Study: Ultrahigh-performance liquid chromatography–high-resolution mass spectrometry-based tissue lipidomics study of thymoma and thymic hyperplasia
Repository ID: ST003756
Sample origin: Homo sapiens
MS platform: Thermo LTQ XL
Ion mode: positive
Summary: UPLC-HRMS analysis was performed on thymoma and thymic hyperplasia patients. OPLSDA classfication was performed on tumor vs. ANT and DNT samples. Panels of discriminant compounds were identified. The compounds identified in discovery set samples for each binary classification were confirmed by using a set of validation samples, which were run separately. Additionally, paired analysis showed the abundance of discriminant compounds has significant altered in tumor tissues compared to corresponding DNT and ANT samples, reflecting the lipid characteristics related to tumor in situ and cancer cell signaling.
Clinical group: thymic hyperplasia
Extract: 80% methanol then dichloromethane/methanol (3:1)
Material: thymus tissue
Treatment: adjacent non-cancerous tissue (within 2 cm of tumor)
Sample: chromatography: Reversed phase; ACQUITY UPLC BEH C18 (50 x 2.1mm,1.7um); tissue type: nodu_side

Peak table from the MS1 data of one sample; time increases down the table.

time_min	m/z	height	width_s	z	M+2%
8.43	760.703	4.7e4	11	-	-
8.43	876.552	2.7e4	13	-	-
8.43	809.600	2.2e4	11	-	-
8.43	760.891	1.9e4	18	-	-
8.43	772.547	1.9e4	20	-	-
8.43	761.199	1.6e4	6	-	-
8.43	733.558	1.4e4	15	-	-
8.45	832.580	5.0e4	20	1	-
8.45	199.999	4.7e4	14	-	-
8.45	839.623	4.7e4	13	-	-
8.45	787.569	4.1e4	11	-	-
8.45	810.695	4.0e4	14	-	-
8.45	706.575	3.8e4	14	-	-
8.45	811.752	2.5e4	7	-	-
8.45	811.509	2.4e4	10	-	-
8.45	787.654	1.9e4	14	-	-
8.45	636.547	1.7e4	19	-	-
8.45	524.835	1.2e4	5	-	-
8.45	611.183	1.2e4	14	-	-
8.46	794.570	7.6e4	10	1	-
8.46	198.116	6.8e4	16	-	-
8.46	933.623	3.8e4	10	1	-
8.46	766.535	2.6e4	23	-	-
8.46	540.525	2.3e4	18	-	-
8.46	717.525	1.6e4	9	-	-
8.46	797.589	1.5e4	8	-	-
8.46	774.541	1.4e4	10	-	-
8.48	608.524	1.1e5	13	-	-
8.48	732.554	2.9e4	19	-	-
8.49	784.639	4.8e4	17	-	-
8.49	812.582	2.7e4	7	-	-
8.49	740.522	1.8e4	14	-	-
8.49	760.867	1.6e4	6	-	-
8.49	840.566	1.4e4	4	-	-
8.51	786.629	1.0e5	10	-	-
8.51	932.619	7.0e4	12	-	-
8.51	734.640	3.9e4	6	-	-
8.51	786.523	3.3e4	16	-	-
8.51	702.549	1.4e4	9	-	-
8.52	810.566	1.0e5	7	-	-
